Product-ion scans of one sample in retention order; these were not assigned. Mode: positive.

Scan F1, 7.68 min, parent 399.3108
Product m/z, INTENSITY
399.3121, 1000
337.2094, 100
161.1385, 33
175.1521, 28
369.2376, 21
147.1205, 20

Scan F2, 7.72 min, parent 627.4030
Product m/z, INTENSITY
627.4034, 1000
117.0957, 39
175.1379, 35
591.3911, 26
591.8936, 20
103.0448, 18
131.0764, 18
598.4075, 16
389.2522, 13
477.2703, 12
535.3113, 12
233.1808, 12
317.1821, 11
419.2284, 11

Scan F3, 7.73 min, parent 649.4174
Product m/z, INTENSITY
649.4161, 1000
175.1382, 40
117.0948, 39
335.2591, 38
620.4135, 28
131.0763, 25
103.0440, 24
613.4117, 23
637.3760, 23
233.1786, 19
389.2548, 17
620.9190, 16
157.1298, 16
647.4454, 15

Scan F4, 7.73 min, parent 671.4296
Product m/z, INTENSITY
671.4291, 1000
348.2903, 101
117.0965, 59
175.1372, 28
131.0746, 23
233.1785, 23
642.4285, 23
623.3649, 19
333.1587, 17
157.1057, 17
635.3841, 17
331.2095, 17
87.0519, 16
103.0440, 15

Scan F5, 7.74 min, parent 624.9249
Product m/z, INTENSITY
622.0302, 1000
117.0956, 848
175.1378, 657
598.4059, 480
477.2668, 407
591.3842, 393
621.4172, 323
233.1763, 292
598.9070, 292
621.9229, 279
419.2328, 276
313.2064, 269
361.1867, 265
623.0340, 246

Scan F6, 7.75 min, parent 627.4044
Product m/z, INTENSITY
627.4042, 1000
117.0963, 41
175.1378, 26
477.2699, 26
419.2284, 20
598.9045, 18
361.1840, 17
598.4010, 15
591.3966, 15
593.3530, 15
103.0452, 14
535.3076, 14
99.0865, 13
87.0514, 13

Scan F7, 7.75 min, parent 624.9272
Product m/z, INTENSITY
622.0297, 1000
175.1371, 676
598.4008, 622
117.0956, 548
621.4153, 462
103.0450, 338
598.9003, 320
593.3547, 312
99.0864, 297
157.1276, 262
361.1879, 260
477.2685, 252
621.9229, 248
591.8961, 244

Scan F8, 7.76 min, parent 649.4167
Product m/z, INTENSITY
649.4178, 1000
471.3820, 37
117.0956, 35
620.4182, 28
335.2640, 26
579.3382, 24
647.4138, 22
175.1375, 19
521.2952, 18
620.9192, 18
313.2033, 17
613.8926, 16
405.2071, 15
347.1743, 14

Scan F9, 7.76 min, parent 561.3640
Product m/z, INTENSITY
561.3647, 1000
525.3532, 401
525.8555, 284
526.3593, 92
131.0762, 66
526.8568, 32
331.2100, 27
117.0974, 24
389.2510, 17
345.1894, 16
230.1215, 15
447.2996, 14
461.2692, 14
233.1817, 13

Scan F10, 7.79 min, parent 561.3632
Product m/z, INTENSITY
561.3651, 1000
525.3530, 378
525.8548, 223
526.3586, 84
131.0753, 73
558.3634, 24
117.0962, 22
403.2324, 21
327.1815, 20
526.8568, 20
558.0176, 20
447.2929, 19
519.3243, 19
525.2653, 17

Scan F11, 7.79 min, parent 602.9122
Product m/z, INTENSITY
117.0969, 1000
433.2389, 896
103.0444, 846
599.4066, 830
576.3880, 827
375.2034, 780
549.3300, 709
491.2845, 599
233.1783, 569
576.8968, 569
569.3800, 561
115.0823, 549
389.2505, 549
175.1350, 547

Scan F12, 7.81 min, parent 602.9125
Product m/z, INTENSITY
117.0958, 1000
599.4086, 878
576.3888, 522
175.1395, 502
599.9038, 385
375.2025, 369
233.1800, 363
576.8830, 363
433.2428, 358
313.2000, 354
103.0451, 341
491.2772, 336
165.0928, 312
549.3279, 290

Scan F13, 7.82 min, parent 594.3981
Product m/z, INTENSITY
591.3697, 1000
117.0984, 591
103.0440, 589
433.2411, 504
591.8689, 492
592.3784, 490
561.3597, 445
115.0809, 441
491.2840, 429
175.1404, 397
549.3275, 364
525.3541, 348
590.8693, 320
375.1984, 296

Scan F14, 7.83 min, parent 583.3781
Product m/z, INTENSITY
583.3763, 1000
554.3741, 34
117.0971, 27
175.1382, 24
547.3658, 21
554.8755, 20
145.0918, 18
131.0748, 16
389.2202, 14
233.1754, 14
331.1714, 13
505.3031, 13
313.2025, 12
117.0593, 11

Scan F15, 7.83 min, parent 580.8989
Product m/z, INTENSITY
554.3757, 1000
175.1368, 417
554.8771, 400
117.0949, 398
563.3382, 380
447.2530, 362
577.3915, 346
117.0603, 342
389.2181, 331
547.3665, 298
131.0746, 271
331.1740, 260
233.1774, 237
547.8702, 225

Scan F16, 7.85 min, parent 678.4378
Product m/z, INTENSITY
678.4348, 1000
131.0754, 182
642.4269, 149
642.9250, 113
175.1393, 42
643.4296, 33
676.4262, 33
117.0963, 27
405.2140, 25
193.1179, 23
103.0801, 22
371.2399, 19
115.0793, 19
643.9294, 18

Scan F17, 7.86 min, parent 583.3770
Product m/z, INTENSITY
583.3774, 1000
554.3719, 31
389.2160, 28
554.8758, 28
505.3001, 25
117.0960, 22
447.2625, 20
175.1393, 18
117.0603, 16
555.3745, 16
255.1583, 12
157.1083, 9
563.3430, 9
371.2546, 9

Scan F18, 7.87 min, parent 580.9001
Product m/z, INTENSITY
554.3731, 1000
447.2636, 372
117.0966, 331
505.3047, 322
175.1358, 282
389.2134, 249
577.3893, 222
563.3383, 212
547.3682, 204
577.8888, 196
131.0750, 192
331.1707, 180
545.3797, 180
117.0599, 176

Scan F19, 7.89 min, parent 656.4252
Product m/z, INTENSITY
656.4253, 1000
620.4147, 110
131.0764, 94
620.9157, 86
175.1367, 37
117.0961, 34
621.4193, 22
233.1815, 21
389.2539, 20
327.1776, 18
247.1637, 17
627.4275, 16
186.1302, 14
621.9164, 14

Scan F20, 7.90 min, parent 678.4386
Product m/z, INTENSITY
678.4365, 1000
131.0751, 58
117.0959, 57
175.1367, 47
157.1271, 30
233.1815, 27
186.1263, 24
642.4297, 24
642.9324, 24
103.0437, 19
115.0811, 19
676.4319, 19
637.3818, 17
405.2229, 17

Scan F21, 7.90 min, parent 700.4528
Product m/z, INTENSITY
700.4515, 1000
175.1379, 62
117.0963, 55
233.1798, 29
131.0751, 26
449.2381, 21
623.3604, 19
681.4026, 18
115.0785, 17
186.1276, 16
103.0438, 16
507.2749, 15
313.2012, 14
333.1569, 14

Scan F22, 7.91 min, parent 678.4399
Product m/z, INTENSITY
678.4380, 1000
117.0967, 51
175.1373, 41
233.1811, 38
642.4295, 28
649.4469, 26
649.9376, 23
103.0448, 23
579.3380, 21
131.0741, 20
313.2020, 19
637.3794, 19
521.2885, 19
99.0870, 17

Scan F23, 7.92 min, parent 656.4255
Product m/z, INTENSITY
656.4259, 1000
117.0973, 48
620.4142, 33
131.0761, 28
175.1376, 26
620.9153, 21
627.4334, 18
233.1807, 18
389.2517, 18
81.0377, 17
99.0860, 17
419.2257, 16
361.1823, 14
654.4069, 14

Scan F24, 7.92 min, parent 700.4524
Product m/z, INTENSITY
700.4512, 1000
117.0966, 80
175.1380, 61
671.4515, 24
186.1297, 23
507.2825, 23
623.3652, 22
333.1604, 21
449.2377, 20
391.1911, 20
233.1803, 19
103.0456, 18
313.2008, 18
157.1086, 18

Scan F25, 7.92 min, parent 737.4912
Product m/z, INTENSITY
737.4878, 1000
117.0975, 94
263.1431, 63
459.3616, 62
175.1386, 59
86.1024, 48
735.4822, 40
233.1786, 37
157.1082, 36
697.4366, 34
120.0861, 27
581.3458, 25
186.1285, 24
99.0852, 23

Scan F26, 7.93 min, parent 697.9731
Product m/z, INTENSITY
694.4656, 1000
694.9673, 338
117.0964, 281
693.9576, 231
103.0442, 171
175.1376, 145
671.4543, 132
681.4045, 114
449.2325, 108
623.3597, 106
695.4536, 103
233.1758, 84
331.2154, 81
235.1253, 75

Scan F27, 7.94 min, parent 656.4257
Product m/z, INTENSITY
656.4246, 1000
117.0957, 44
175.1356, 29
627.4199, 25
361.1861, 23
535.3096, 22
477.2647, 21
103.0437, 20
593.3528, 18
389.2574, 18
419.2285, 18
233.1787, 18
313.2031, 14
651.3998, 14

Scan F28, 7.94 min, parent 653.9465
Product m/z, INTENSITY
117.0958, 1000
175.1383, 683
651.4013, 496
627.4256, 495
650.4401, 463
233.1786, 462
103.0442, 451
361.1857, 422
652.4012, 400
389.2535, 397
419.2301, 375
115.0817, 356
157.1077, 343
535.3062, 338

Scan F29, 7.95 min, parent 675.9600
Product m/z, INTENSITY
672.4550, 1000
117.0966, 675
175.1367, 479
233.1791, 434
672.9561, 413
649.4329, 323
405.2107, 241
389.2568, 225
103.0434, 210
637.3755, 201
671.9484, 194
115.0804, 192
521.3005, 183
131.0758, 173

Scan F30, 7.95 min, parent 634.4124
Product m/z, INTENSITY
634.4113, 1000
117.0964, 44
175.1388, 39
103.0455, 30
605.4067, 27
99.0869, 26
87.0508, 24
131.0746, 23
549.3300, 20
598.3969, 19
313.2004, 19
433.2407, 18
607.3684, 17
605.9128, 17

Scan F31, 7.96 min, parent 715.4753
Product m/z, INTENSITY
715.4750, 1000
306.2850, 70
175.1387, 58
117.0960, 52
186.1288, 36
595.3689, 35
157.1076, 33
711.9487, 31
389.2595, 27
133.0911, 26
712.4494, 26
157.1273, 25
711.4496, 24
233.1780, 24

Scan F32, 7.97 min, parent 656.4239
Product m/z, INTENSITY
656.4229, 1000
117.0955, 43
175.1375, 33
477.2668, 22
651.3875, 20
419.2273, 19
361.1864, 19
593.3520, 19
627.9250, 18
627.4215, 18
389.2510, 18
535.3124, 17
313.2002, 16
103.0441, 15

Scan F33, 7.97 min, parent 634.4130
Product m/z, INTENSITY
634.4103, 1000
117.0967, 41
375.2010, 38
175.1370, 33
433.2409, 22
605.4037, 21
103.0445, 18
491.2845, 18
598.3986, 16
233.1758, 16
549.3274, 14
389.2568, 13
607.3697, 13
371.2422, 12

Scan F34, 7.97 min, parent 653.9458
Product m/z, INTENSITY
117.0966, 1000
650.4357, 576
175.1374, 550
650.9424, 502
103.0454, 447
651.3876, 431
477.2696, 422
233.1790, 417
535.3100, 387
593.3477, 364
627.4282, 361
389.2534, 332
419.2278, 317
186.1275, 313

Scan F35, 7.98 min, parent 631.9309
Product m/z, INTENSITY
117.0962, 1000
175.1381, 695
375.2008, 441
103.0436, 386
389.2548, 346
433.2464, 335
491.2845, 315
628.4261, 304
605.4048, 287
99.0859, 252
549.3239, 251
505.3374, 236
607.3670, 230
233.1781, 226

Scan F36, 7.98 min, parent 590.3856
Product m/z, INTENSITY
590.3831, 1000
554.3745, 345
554.8766, 240
555.3770, 83
131.0762, 68
117.0964, 50
447.2982, 24
175.1374, 24
103.0809, 21
389.2538, 20
505.3308, 19
555.8754, 18
587.3851, 18
532.6973, 17

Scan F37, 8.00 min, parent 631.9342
Product m/z, INTENSITY
117.0973, 1000
605.4102, 735
433.2487, 703
628.4274, 688
491.2845, 596
175.1367, 552
103.0432, 460
549.3272, 439
375.2032, 426
389.2559, 369
628.9292, 347
233.1805, 341
598.4105, 332
605.9144, 327

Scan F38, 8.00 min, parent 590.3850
Product m/z, INTENSITY
590.3846, 1000
554.3755, 393
554.8769, 217
555.3777, 115
131.0746, 99
555.8779, 36
447.2950, 31
313.2056, 24
117.0993, 23
103.0825, 20
189.1181, 20
175.1387, 19
519.3140, 17
587.4263, 17

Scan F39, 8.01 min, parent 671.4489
Product m/z, INTENSITY
671.4474, 1000
634.4164, 76
175.1373, 69
131.0762, 56
117.0958, 54
634.9135, 52
668.4185, 32
157.1277, 31
115.0811, 28
565.3612, 24
313.1994, 24
133.0930, 24
389.2519, 21
623.4009, 20

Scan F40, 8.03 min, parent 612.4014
Product m/z, INTENSITY
612.3991, 1000
583.8934, 42
117.0956, 38
583.3986, 38
447.2608, 24
389.2171, 24
505.3008, 21
447.2910, 20
313.2054, 18
584.4001, 17
175.1385, 17
233.1812, 15
389.2531, 15
99.0859, 15

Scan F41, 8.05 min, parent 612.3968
Product m/z, INTENSITY
612.3989, 1000
117.0961, 35
583.3954, 31
583.8945, 29
117.0598, 22
175.1365, 20
389.2200, 19
447.2593, 19
233.1791, 18
563.3530, 15
447.2875, 15
331.2142, 14
389.2523, 13
99.0865, 12

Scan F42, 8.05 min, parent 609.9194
Product m/z, INTENSITY
117.0959, 1000
583.3998, 820
389.2157, 689
583.8974, 636
606.9136, 533
389.2457, 513
563.3465, 490
117.0608, 471
505.3009, 450
447.2730, 389
606.7203, 381
606.3960, 374
331.1757, 337
175.1379, 324

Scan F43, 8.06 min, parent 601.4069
Product m/z, INTENSITY
337.2080, 1000
319.2015, 227
117.0967, 210
447.2570, 205
598.3787, 200
338.2102, 194
117.0591, 192
563.3428, 187
389.2184, 174
325.2119, 172
505.3031, 172
175.1366, 143
175.1021, 124
355.2215, 119

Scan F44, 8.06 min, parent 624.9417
Product m/z, INTENSITY
622.0311, 1000
623.3871, 832
117.0953, 419
343.1985, 298
623.0347, 288
361.2122, 218
491.2808, 161
485.3577, 156
621.3885, 153
175.1380, 152
622.4105, 152
375.2016, 149
607.3702, 140
549.3289, 138

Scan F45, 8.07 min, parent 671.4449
Product m/z, INTENSITY
671.4441, 1000
131.0750, 332
117.0960, 150
133.0939, 134
634.4104, 123
634.9171, 122
668.4087, 84
669.4857, 77
177.1186, 70
668.4459, 70
233.1800, 65
565.3566, 58
115.0817, 57
132.0791, 52

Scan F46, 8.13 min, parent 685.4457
Product m/z, INTENSITY
685.4448, 1000
117.0958, 55
175.1378, 35
233.1770, 31
389.2479, 28
103.0448, 20
535.3129, 20
593.3506, 20
419.2263, 20
186.1284, 18
361.1847, 18
477.2661, 14
594.3622, 14
651.3952, 13

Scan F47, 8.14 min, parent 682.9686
Product m/z, INTENSITY
175.1378, 1000
117.0973, 975
103.0450, 432
679.4616, 427
535.3082, 404
651.3918, 403
419.2275, 391
477.2669, 375
233.1785, 347
656.4450, 334
593.3484, 319
361.1846, 301
313.2061, 295
137.1127, 282

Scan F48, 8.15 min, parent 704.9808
Product m/z, INTENSITY
701.4692, 1000
117.0969, 792
175.1385, 492
701.9708, 458
233.1781, 388
521.2953, 345
702.4773, 287
389.2569, 279
103.0443, 273
695.4218, 268
700.9761, 266
447.2941, 251
579.3370, 243
405.2159, 225

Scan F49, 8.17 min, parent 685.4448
Product m/z, INTENSITY
685.4448, 1000
117.0968, 53
175.1383, 28
389.2523, 27
233.1795, 26
447.2933, 24
313.2027, 23
419.2287, 23
651.3939, 22
157.1113, 22
535.3107, 21
477.2682, 21
656.4451, 19
593.3530, 19

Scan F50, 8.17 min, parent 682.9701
Product m/z, INTENSITY
117.0961, 1000
679.4573, 911
175.1381, 906
157.1100, 441
103.0451, 437
157.1246, 430
419.2262, 424
651.3895, 402
477.2669, 376
233.1790, 368
361.1886, 368
389.2520, 354
535.3110, 288
593.3495, 284

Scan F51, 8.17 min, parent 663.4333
Product m/z, INTENSITY
663.4322, 1000
117.0965, 53
175.1373, 28
634.4340, 22
103.0441, 22
549.3247, 21
233.1807, 21
157.1101, 21
389.2584, 19
375.2021, 18
157.1273, 17
491.2857, 16
607.3678, 16
331.2115, 15

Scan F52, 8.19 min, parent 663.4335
Product m/z, INTENSITY
663.4325, 1000
117.0963, 42
433.2438, 34
175.1384, 33
389.2545, 23
103.0449, 22
607.3674, 20
491.2856, 20
233.1786, 20
157.1068, 19
549.3287, 19
331.2135, 19
661.4551, 17
634.4291, 17

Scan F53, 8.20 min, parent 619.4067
Product m/z, INTENSITY
619.4045, 1000
583.3938, 283
583.8987, 199
584.3997, 133
337.2362, 95
131.0750, 52
117.0954, 47
389.2525, 35
616.3931, 32
505.3391, 30
447.3022, 30
617.4396, 28
175.1348, 27
617.4033, 26

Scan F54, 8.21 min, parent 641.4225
Product m/z, INTENSITY
641.4192, 1000
175.1381, 52
117.0971, 45
612.9217, 38
233.1785, 32
117.0596, 31
505.3055, 28
612.4011, 26
99.0881, 26
581.3834, 25
605.3944, 23
108.0922, 23
89.0669, 20
447.2743, 20

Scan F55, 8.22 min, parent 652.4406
Product m/z, INTENSITY
117.0968, 1000
650.4199, 932
650.0753, 861
549.3298, 830
491.2823, 769
175.1379, 737
103.0445, 674
649.4189, 652
607.3654, 530
233.1806, 518
99.0849, 472
375.2117, 458
131.0763, 433
433.2463, 416

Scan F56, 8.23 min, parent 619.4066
Product m/z, INTENSITY
619.4041, 1000
583.3932, 346
583.8940, 307
131.0745, 133
584.4042, 122
337.2363, 76
175.1382, 72
447.2928, 64
389.2535, 59
117.0959, 56
157.1248, 44
597.0614, 43
616.3850, 43
403.2357, 37

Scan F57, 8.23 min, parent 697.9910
Product m/z, INTENSITY
117.0954, 1000
696.4362, 896
131.0763, 773
175.1369, 483
389.2518, 429
663.4256, 415
233.1788, 401
681.4437, 349
157.1277, 346
565.3547, 320
663.9363, 312
447.2988, 303
695.4209, 279
99.0858, 270

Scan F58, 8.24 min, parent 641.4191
Product m/z, INTENSITY
641.4191, 1000
117.0968, 54
612.4175, 37
505.2967, 29
389.2502, 29
447.2616, 28
563.3418, 26
157.1068, 25
447.2992, 25
175.1363, 24
389.2211, 23
117.0597, 21
612.9180, 18
313.2031, 18

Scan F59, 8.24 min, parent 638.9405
Product m/z, INTENSITY
117.0967, 1000
175.1366, 604
447.2608, 462
612.4136, 462
612.9190, 412
505.2986, 395
621.3878, 381
233.1784, 356
389.2150, 315
635.7386, 314
563.3470, 301
635.4203, 299
117.0601, 287
108.0934, 209

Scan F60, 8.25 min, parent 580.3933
Product m/z, INTENSITY
117.0966, 1000
389.2526, 819
447.2922, 790
331.2124, 767
175.1365, 746
505.3348, 700
563.3743, 597
313.2000, 465
577.3611, 387
403.2315, 373
539.3081, 341
577.6904, 339
371.2429, 327
519.3137, 323

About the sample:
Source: Mus musculus
Instrument: impact
Preparation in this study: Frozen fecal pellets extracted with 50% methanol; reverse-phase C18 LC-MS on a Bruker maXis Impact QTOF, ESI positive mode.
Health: healthy
Infection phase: post
Method: LC-MS C18 positive ESI, maXis Impact
Time: day 28 post-infection
Material: feces
Extract: 50% methanol
Treatment: uninfected control
Latitude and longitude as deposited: 32.84 N, 117.26 W
Keywords: Chagas, fecal, Trypanosoma cruzi
